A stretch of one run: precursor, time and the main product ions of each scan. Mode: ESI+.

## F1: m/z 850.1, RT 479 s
```
86.1:17%
167.9:11%
353.6:12%
385.3:31%
550.0:11%
628.0:13%
660.2:11%
808.0:100%
809.0:29%
850.0:29%
```

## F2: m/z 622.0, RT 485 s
```
245.9:9%
358.0:6%
435.0:6%
476.0:6%
478.0:6%
540.0:6%
560.1:6%
600.3:6%
619.4:10%
622.0:100%
```

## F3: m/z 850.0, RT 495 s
```
349.2:8%
385.3:23%
386.3:24%
542.0:8%
749.1:10%
755.6:8%
799.2:9%
808.0:100%
809.0:15%
850.0:42%
```

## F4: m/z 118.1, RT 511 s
```
104.9:3%
106.5:10%
115.0:4%
118.0:13%
118.0:10%
118.1:100%
118.1:3%
```

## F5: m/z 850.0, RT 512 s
```
150.1:11%
299.3:24%
385.3:39%
386.3:14%
387.3:12%
452.0:13%
772.5:12%
808.0:100%
809.0:15%
850.1:36%
```

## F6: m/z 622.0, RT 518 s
```
300.2:5%
309.0:6%
328.0:5%
422.4:7%
540.0:12%
584.6:6%
603.3:7%
619.4:14%
619.4:13%
622.0:100%
```

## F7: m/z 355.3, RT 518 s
```
85.0:7%
98.1:7%
117.0:8%
141.1:6%
196.9:6%
280.5:6%
332.8:6%
355.2:6%
355.2:15%
355.3:100%
```

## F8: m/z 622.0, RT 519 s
```
117.1:6%
168.0:9%
202.3:6%
205.0:7%
540.0:6%
557.2:6%
562.9:6%
619.4:12%
619.4:9%
622.0:100%
```

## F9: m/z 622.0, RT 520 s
```
247.9:10%
272.7:9%
352.0:11%
414.0:17%
446.7:8%
478.0:8%
540.0:13%
619.5:11%
622.0:10%
622.0:100%
```

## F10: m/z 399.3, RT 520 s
```
174.2:18%
214.5:10%
239.1:10%
242.9:11%
329.2:12%
333.8:13%
333.9:10%
337.2:12%
377.5:15%
399.3:100%
```

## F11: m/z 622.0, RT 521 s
```
116.0:9%
152.6:12%
185.9:10%
247.9:20%
333.9:9%
571.2:10%
619.4:12%
619.4:13%
619.4:16%
622.0:100%
```

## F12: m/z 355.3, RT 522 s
```
128.2:13%
247.3:13%
315.1:16%
320.5:13%
326.4:13%
331.9:12%
353.1:18%
355.2:21%
355.3:100%
355.3:24%
```

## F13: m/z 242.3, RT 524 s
```
159.0:10%
180.1:8%
201.1:10%
220.4:8%
225.9:10%
228.0:8%
240.5:9%
242.3:20%
242.3:100%
242.3:9%
```

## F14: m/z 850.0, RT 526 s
```
173.1:19%
229.1:15%
230.9:14%
248.9:13%
293.2:13%
385.3:30%
508.8:12%
581.9:12%
808.0:100%
850.1:31%
```

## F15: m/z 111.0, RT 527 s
```
88.0:9%
88.5:9%
89.0:7%
97.0:21%
98.5:12%
99.5:74%
100.0:7%
100.5:7%
108.5:100%
109.5:13%
```

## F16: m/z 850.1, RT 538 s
```
165.3:18%
223.2:15%
385.3:35%
386.3:15%
668.5:16%
808.0:100%
809.0:28%
831.5:15%
848.2:18%
850.0:46%
```

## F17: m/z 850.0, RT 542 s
```
266.4:18%
299.3:27%
385.3:71%
676.0:21%
807.9:22%
808.0:100%
846.6:42%
847.6:22%
847.6:18%
850.0:59%
```

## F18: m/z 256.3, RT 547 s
```
102.1:8%
156.9:7%
182.5:22%
211.6:8%
219.2:11%
225.2:7%
237.2:7%
246.1:9%
256.2:11%
256.3:100%
```

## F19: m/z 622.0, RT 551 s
```
80.9:7%
295.5:6%
332.0:11%
448.2:6%
496.3:8%
515.8:6%
582.5:6%
619.4:17%
622.0:9%
622.0:100%
```

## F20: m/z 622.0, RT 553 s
```
155.0:7%
173.4:7%
245.9:12%
247.9:6%
269.9:6%
288.9:7%
332.0:6%
353.8:6%
622.0:10%
622.0:100%
```

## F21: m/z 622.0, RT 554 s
```
229.9:9%
245.9:11%
248.9:17%
269.9:9%
358.7:9%
431.2:9%
491.7:9%
528.5:9%
619.4:14%
622.0:100%
```

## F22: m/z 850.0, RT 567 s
```
298.0:8%
385.3:50%
636.8:11%
656.0:12%
683.0:8%
763.1:10%
793.5:8%
808.0:100%
832.5:14%
850.0:14%
```

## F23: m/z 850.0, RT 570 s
```
138.1:11%
155.0:11%
256.0:12%
294.0:10%
385.3:41%
386.3:14%
676.0:18%
808.0:100%
831.5:12%
850.1:11%
```

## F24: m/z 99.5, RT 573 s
```
87.0:14%
88.0:21%
96.0:11%
97.0:100%
97.0:13%
98.0:29%
99.5:78%
```

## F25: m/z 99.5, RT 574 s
```
74.9:29%
77.5:44%
88.0:42%
96.0:24%
97.0:100%
98.0:64%
99.5:90%
99.5:30%
99.6:31%
```

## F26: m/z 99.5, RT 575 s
```
87.0:30%
88.0:63%
97.0:100%
97.4:31%
98.0:69%
99.5:100%
```

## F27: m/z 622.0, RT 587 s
```
349.3:9%
352.9:9%
354.0:9%
534.0:8%
601.5:9%
619.4:42%
620.4:12%
620.5:13%
622.0:10%
622.0:100%
```

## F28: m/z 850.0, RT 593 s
```
157.1:10%
299.3:8%
340.9:11%
385.3:9%
411.9:10%
676.0:10%
761.8:9%
807.9:8%
808.0:100%
850.0:27%
```

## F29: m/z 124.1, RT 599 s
```
116.0:6%
124.0:5%
124.1:100%
```

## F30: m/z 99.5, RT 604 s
```
88.0:22%
88.1:26%
90.5:26%
92.6:27%
96.0:15%
97.0:100%
97.0:24%
97.1:22%
99.5:66%
99.5:28%
```

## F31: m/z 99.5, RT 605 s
```
90.5:9%
92.0:8%
97.0:30%
98.0:19%
99.4:7%
99.5:100%
```

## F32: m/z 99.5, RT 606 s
```
88.0:26%
97.0:81%
99.5:100%
```

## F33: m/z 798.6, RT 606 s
```
145.1:6%
306.2:6%
326.3:14%
327.3:6%
520.5:10%
538.5:100%
539.5:29%
540.5:8%
636.5:10%
798.5:11%
```

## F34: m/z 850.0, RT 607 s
```
258.0:9%
262.3:15%
299.3:27%
347.0:9%
385.3:31%
477.2:11%
544.0:9%
808.0:100%
809.0:16%
850.0:16%
```

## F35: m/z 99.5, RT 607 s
```
90.5:21%
96.0:18%
96.5:32%
97.0:100%
98.0:24%
99.5:20%
99.6:11%
```

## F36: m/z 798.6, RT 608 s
```
266.3:8%
308.3:13%
326.3:12%
520.5:9%
521.5:9%
538.5:100%
539.5:35%
540.5:16%
636.5:8%
637.5:8%
```

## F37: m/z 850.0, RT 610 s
```
240.0:18%
257.2:15%
307.0:12%
329.1:18%
451.9:13%
660.7:14%
676.0:24%
720.5:12%
808.0:100%
850.1:54%
```

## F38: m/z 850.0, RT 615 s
```
161.1:10%
205.0:13%
299.3:11%
366.1:9%
385.3:14%
496.0:9%
640.9:10%
676.0:20%
808.0:100%
850.1:34%
```

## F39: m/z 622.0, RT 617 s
```
117.1:20%
175.1:29%
176.1:10%
204.2:12%
233.2:14%
334.2:13%
619.3:8%
619.4:15%
620.4:14%
622.0:100%
```

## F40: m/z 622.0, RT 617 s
```
126.0:8%
175.1:14%
248.9:11%
269.9:11%
352.9:11%
396.0:12%
478.0:13%
600.5:13%
620.4:9%
622.0:100%
```

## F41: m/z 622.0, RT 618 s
```
108.6:8%
204.2:8%
233.2:8%
269.9:8%
394.0:10%
489.4:8%
618.5:8%
619.5:15%
620.4:11%
622.0:100%
```

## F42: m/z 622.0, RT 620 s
```
137.1:8%
245.9:12%
332.0:8%
478.0:8%
540.0:10%
600.4:9%
619.4:18%
620.4:9%
620.5:8%
622.0:100%
```

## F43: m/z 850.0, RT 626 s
```
145.0:11%
204.1:11%
322.0:11%
349.0:13%
418.7:11%
807.9:11%
808.0:100%
808.9:13%
850.0:29%
850.1:17%
```

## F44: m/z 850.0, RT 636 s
```
299.3:18%
313.3:18%
316.0:19%
385.3:29%
452.0:18%
545.5:24%
564.0:20%
727.5:19%
808.0:100%
850.1:38%
```

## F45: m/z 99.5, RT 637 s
```
79.0:16%
88.0:22%
91.0:25%
97.0:100%
99.5:59%
```

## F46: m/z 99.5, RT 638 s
```
88.0:16%
88.5:22%
92.9:16%
97.0:88%
97.5:20%
99.5:100%
```

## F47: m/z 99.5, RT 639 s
```
79.0:8%
90.5:12%
97.0:100%
97.5:10%
98.0:10%
99.5:61%
```

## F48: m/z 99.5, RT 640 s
```
86.5:19%
88.0:44%
92.9:17%
97.0:19%
97.0:42%
97.1:8%
97.5:19%
98.0:33%
99.5:100%
```

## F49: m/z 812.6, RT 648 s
```
145.1:7%
184.1:13%
534.5:12%
535.5:8%
550.5:8%
552.5:100%
553.5:63%
650.5:8%
651.5:7%
812.6:8%
```

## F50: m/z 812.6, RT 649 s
```
266.3:5%
326.3:8%
332.1:6%
534.5:6%
552.5:7%
552.5:100%
553.5:41%
554.6:8%
650.5:9%
812.6:12%
```

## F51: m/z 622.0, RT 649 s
```
292.0:7%
348.2:9%
476.0:6%
478.0:8%
540.0:11%
540.0:7%
619.4:8%
619.5:15%
620.4:15%
622.0:100%
```

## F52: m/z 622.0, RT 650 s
```
334.2:13%
348.3:11%
414.0:15%
478.0:15%
618.5:23%
619.4:30%
619.5:15%
620.4:14%
620.5:13%
622.0:100%
```

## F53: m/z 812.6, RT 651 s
```
145.1:5%
184.1:11%
308.3:5%
534.5:9%
552.5:8%
552.5:100%
553.5:20%
650.5:12%
812.6:6%
812.6:7%
```

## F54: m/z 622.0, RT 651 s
```
95.1:11%
249.0:11%
403.0:10%
540.0:11%
555.0:11%
618.5:11%
619.5:10%
620.4:10%
620.4:14%
622.0:100%
```

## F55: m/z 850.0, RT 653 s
```
138.1:10%
299.3:12%
515.3:10%
564.0:10%
628.6:10%
656.0:10%
676.0:13%
808.0:100%
809.0:27%
850.0:44%
```

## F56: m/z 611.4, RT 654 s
```
87.0:7%
332.8:3%
367.3:4%
387.9:3%
408.8:3%
439.4:5%
608.9:14%
609.4:4%
611.3:7%
611.4:100%
```

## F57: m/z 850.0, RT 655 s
```
245.9:12%
299.3:12%
313.3:17%
339.9:16%
385.3:18%
387.3:13%
808.0:100%
808.9:12%
809.0:12%
850.0:37%
```

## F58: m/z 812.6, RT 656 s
```
308.3:8%
326.3:18%
516.5:10%
534.5:11%
535.5:8%
552.4:8%
552.5:100%
553.5:55%
650.5:14%
812.6:21%
```

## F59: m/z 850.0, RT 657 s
```
285.2:7%
292.1:7%
310.1:6%
564.0:7%
656.0:8%
717.6:7%
808.0:100%
836.6:7%
849.8:7%
850.1:17%
```

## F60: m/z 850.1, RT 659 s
```
134.1:8%
184.1:11%
299.3:11%
319.9:9%
387.3:8%
676.0:8%
808.0:100%
809.0:16%
846.6:9%
850.1:29%
```

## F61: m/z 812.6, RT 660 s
```
184.1:10%
326.3:9%
534.5:6%
550.5:9%
552.5:100%
553.5:28%
554.6:5%
650.5:13%
651.5:6%
812.6:8%
```

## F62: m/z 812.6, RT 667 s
```
184.1:6%
299.6:4%
326.3:7%
327.3:6%
413.3:7%
552.5:100%
553.5:27%
554.5:5%
650.5:6%
812.6:11%
```

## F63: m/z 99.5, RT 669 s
```
88.0:27%
89.0:41%
90.5:14%
97.0:23%
97.0:68%
97.5:14%
99.5:100%
```

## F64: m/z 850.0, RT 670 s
```
155.0:9%
168.1:7%
281.2:10%
561.4:8%
676.0:18%
808.0:100%
809.0:13%
846.5:7%
847.5:10%
850.1:33%
```

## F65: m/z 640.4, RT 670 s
```
87.0:10%
184.1:5%
203.1:5%
229.1:7%
370.2:6%
617.4:7%
637.9:15%
638.4:7%
640.3:14%
640.4:100%
```

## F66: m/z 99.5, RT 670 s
```
88.0:17%
89.5:11%
92.9:12%
97.0:100%
98.0:28%
99.5:25%
99.5:71%
```

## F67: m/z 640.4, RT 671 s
```
87.0:20%
175.1:6%
229.1:4%
539.5:7%
631.0:4%
637.9:23%
638.4:11%
640.3:7%
640.4:100%
640.8:4%
```

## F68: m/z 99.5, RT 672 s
```
80.0:16%
88.0:23%
97.0:100%
98.0:64%
99.5:28%
99.5:27%
```

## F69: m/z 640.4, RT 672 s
```
87.0:7%
341.2:3%
450.7:3%
546.3:3%
553.8:3%
637.9:7%
638.2:3%
638.4:13%
640.2:3%
640.4:100%
```

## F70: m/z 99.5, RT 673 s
```
86.0:10%
88.0:10%
88.0:9%
88.5:12%
90.5:11%
91.5:7%
97.0:100%
99.5:82%
```

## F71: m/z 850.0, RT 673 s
```
87.0:7%
245.9:7%
299.3:9%
564.0:8%
656.0:9%
676.0:7%
782.2:9%
808.0:100%
809.0:11%
850.0:25%
```

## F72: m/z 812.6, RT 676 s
```
184.1:10%
326.3:14%
516.5:8%
550.5:7%
552.4:8%
552.5:100%
553.5:28%
554.5:19%
650.5:16%
812.6:27%
```

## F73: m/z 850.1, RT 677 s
```
107.1:14%
195.0:17%
264.3:20%
387.3:15%
544.0:18%
676.0:14%
807.4:17%
808.0:100%
809.0:20%
850.0:42%
```

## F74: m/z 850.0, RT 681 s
```
171.1:14%
184.1:15%
233.2:13%
263.0:14%
808.0:100%
809.0:22%
847.6:23%
850.0:22%
850.1:52%
850.1:19%
```

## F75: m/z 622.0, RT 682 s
```
312.0:7%
348.3:10%
456.0:7%
540.0:10%
618.5:9%
619.4:14%
620.4:9%
620.4:7%
622.0:100%
622.4:7%
```

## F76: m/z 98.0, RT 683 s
```
77.5:36%
79.0:60%
88.0:100%
98.1:49%
```

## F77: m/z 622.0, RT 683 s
```
245.9:9%
258.1:7%
348.3:7%
394.0:7%
394.8:7%
600.5:12%
619.3:10%
619.4:21%
620.4:7%
622.0:100%
```

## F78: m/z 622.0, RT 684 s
```
245.9:6%
348.3:10%
600.5:7%
618.5:11%
619.4:20%
619.5:12%
620.4:6%
620.4:12%
620.5:10%
622.0:100%
```

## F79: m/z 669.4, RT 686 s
```
87.0:10%
158.4:4%
229.1:7%
288.5:4%
475.3:4%
646.4:9%
646.9:4%
667.0:18%
667.4:14%
669.4:100%
```

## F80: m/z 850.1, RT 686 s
```
87.0:9%
212.9:11%
232.9:12%
244.2:9%
313.3:13%
676.0:20%
744.0:10%
808.0:100%
809.0:27%
850.1:51%
```

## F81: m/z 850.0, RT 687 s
```
157.1:12%
204.1:12%
264.3:16%
269.0:10%
299.3:20%
387.3:14%
669.4:11%
808.0:100%
809.0:13%
850.1:27%
```

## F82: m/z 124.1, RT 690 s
```
83.1:4%
124.1:100%
124.4:6%
```

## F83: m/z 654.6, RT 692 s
```
262.3:32%
263.2:15%
280.3:21%
281.3:24%
344.4:14%
553.5:19%
618.6:13%
636.6:29%
651.5:13%
654.6:100%
```

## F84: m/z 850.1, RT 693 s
```
89.1:8%
167.1:10%
195.0:8%
265.3:9%
498.2:8%
694.0:10%
807.8:8%
807.9:10%
808.0:100%
850.0:33%
```

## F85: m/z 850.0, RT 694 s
```
184.1:29%
262.0:17%
274.0:16%
385.3:43%
403.2:17%
563.9:16%
808.0:100%
836.5:18%
847.6:17%
850.1:76%
```

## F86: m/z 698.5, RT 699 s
```
87.0:6%
117.1:2%
200.1:3%
282.3:3%
675.9:5%
696.0:19%
696.4:2%
696.5:22%
698.5:100%
698.8:3%
```

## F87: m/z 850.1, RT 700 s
```
87.0:23%
195.0:18%
299.3:29%
385.3:21%
676.0:27%
808.0:100%
809.0:15%
810.0:18%
811.5:16%
850.0:36%
```

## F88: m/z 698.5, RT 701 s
```
85.5:2%
87.0:6%
258.2:2%
261.2:2%
675.4:4%
696.0:22%
696.5:16%
698.2:2%
698.5:100%
698.6:2%
```

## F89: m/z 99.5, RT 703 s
```
79.0:13%
79.5:16%
88.0:70%
97.0:47%
97.5:16%
99.5:100%
```

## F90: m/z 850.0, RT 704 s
```
227.9:9%
237.0:13%
245.9:10%
299.3:13%
313.3:20%
695.0:10%
808.0:100%
846.6:10%
847.5:12%
850.0:29%
```

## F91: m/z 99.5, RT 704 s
```
88.0:49%
97.0:100%
97.1:17%
98.0:27%
99.5:76%
```

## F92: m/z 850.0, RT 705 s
```
195.0:8%
338.3:7%
387.3:8%
544.0:9%
676.0:7%
805.5:8%
808.0:100%
809.0:15%
847.6:15%
850.1:21%
```

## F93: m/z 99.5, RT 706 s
```
76.9:12%
88.0:55%
97.0:55%
98.0:27%
99.5:100%
```

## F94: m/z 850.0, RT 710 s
```
359.9:15%
419.2:15%
636.0:23%
680.6:13%
805.5:13%
807.8:14%
808.0:100%
809.0:32%
846.6:18%
850.1:78%
```

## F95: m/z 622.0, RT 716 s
```
118.1:6%
175.1:7%
190.9:8%
284.8:7%
355.4:6%
618.5:7%
619.4:16%
622.0:7%
622.0:100%
622.4:6%
```

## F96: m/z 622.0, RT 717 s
```
87.0:6%
117.1:11%
146.1:6%
157.1:7%
348.3:5%
619.4:19%
619.5:12%
620.4:8%
620.4:9%
622.0:100%
```

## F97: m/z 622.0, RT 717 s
```
91.0:13%
175.1:15%
190.9:13%
233.2:17%
245.9:13%
394.0:19%
618.5:20%
619.4:45%
620.4:19%
622.0:100%
```

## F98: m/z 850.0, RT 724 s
```
132.1:12%
198.3:14%
204.1:15%
247.9:13%
349.0:20%
394.8:12%
676.0:25%
808.0:100%
809.0:23%
850.1:32%
```

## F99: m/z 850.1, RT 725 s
```
283.0:13%
388.3:11%
391.9:13%
584.0:17%
807.9:12%
808.0:100%
809.0:17%
846.6:13%
847.6:15%
850.0:47%
```

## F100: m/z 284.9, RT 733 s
```
228.9:39%
242.3:43%
243.9:25%
256.9:26%
261.9:64%
262.9:29%
263.9:36%
279.9:100%
280.9:30%
283.2:30%
```

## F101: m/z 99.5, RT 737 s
```
88.0:36%
97.0:100%
99.5:62%
99.5:25%
```

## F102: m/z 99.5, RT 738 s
```
88.0:11%
89.0:15%
97.0:80%
97.5:14%
98.0:16%
99.5:100%
```

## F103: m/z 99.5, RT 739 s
```
88.5:13%
90.5:18%
97.0:66%
99.5:100%
```

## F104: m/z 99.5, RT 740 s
```
74.9:8%
88.5:10%
89.0:18%
92.9:13%
97.0:73%
97.5:12%
99.5:100%
```

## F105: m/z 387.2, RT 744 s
```
224.9:12%
245.1:11%
284.8:12%
361.8:12%
377.7:12%
380.8:17%
382.8:10%
385.3:47%
387.0:12%
387.2:100%
```

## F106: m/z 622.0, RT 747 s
```
240.5:10%
515.3:12%
540.0:8%
619.3:10%
619.4:41%
619.4:11%
620.4:28%
621.7:8%
622.0:100%
622.4:9%
```

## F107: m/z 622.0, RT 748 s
```
416.0:8%
573.4:5%
601.5:7%
602.5:5%
619.4:36%
619.5:9%
620.4:9%
622.0:100%
622.2:5%
622.4:9%
```

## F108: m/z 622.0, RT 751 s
```
117.1:9%
190.9:9%
229.0:8%
331.9:10%
478.0:11%
540.0:15%
619.4:46%
620.4:13%
622.0:100%
622.4:9%
```

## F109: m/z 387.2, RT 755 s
```
149.0:11%
174.9:14%
190.9:19%
235.1:14%
295.2:11%
341.2:21%
385.2:13%
385.3:47%
385.3:16%
387.2:100%
```

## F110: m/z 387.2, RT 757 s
```
103.0:9%
184.9:12%
256.3:10%
304.8:10%
341.2:21%
345.7:12%
351.8:12%
385.1:11%
385.3:49%
387.2:100%
```

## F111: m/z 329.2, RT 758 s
```
230.9:14%
245.9:17%
252.9:19%
263.9:40%
264.9:13%
281.9:46%
283.9:16%
311.3:15%
329.2:100%
329.2:15%
```

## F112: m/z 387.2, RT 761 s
```
85.1:17%
95.1:18%
141.2:11%
180.9:12%
283.2:15%
341.2:14%
385.2:12%
385.3:50%
387.2:100%
387.2:21%
```

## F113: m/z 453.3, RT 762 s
```
168.1:3%
187.0:45%
188.0:7%
205.0:7%
216.0:3%
242.8:4%
251.2:4%
284.8:4%
387.8:4%
453.3:100%
```

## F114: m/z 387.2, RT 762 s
```
80.9:31%
188.1:12%
316.9:9%
328.8:9%
341.2:14%
385.3:53%
385.3:25%
387.0:13%
387.1:9%
387.2:100%
```

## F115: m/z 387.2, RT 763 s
```
80.9:8%
81.5:7%
91.0:9%
341.2:13%
343.8:8%
354.8:11%
385.2:23%
385.3:17%
387.2:8%
387.2:100%
```

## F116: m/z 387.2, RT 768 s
```
162.9:15%
184.1:11%
220.9:11%
226.5:12%
277.2:10%
283.2:9%
363.8:9%
385.2:10%
385.2:28%
387.2:100%
```

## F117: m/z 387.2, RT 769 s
```
102.1:17%
124.5:18%
139.1:13%
162.0:11%
289.0:12%
339.3:20%
361.8:12%
385.3:72%
386.9:11%
387.2:100%
```

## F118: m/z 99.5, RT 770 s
```
88.0:26%
96.5:25%
97.0:57%
98.0:15%
99.5:44%
99.5:100%
```

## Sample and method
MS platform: maXis
Sample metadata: run type: blank
Project: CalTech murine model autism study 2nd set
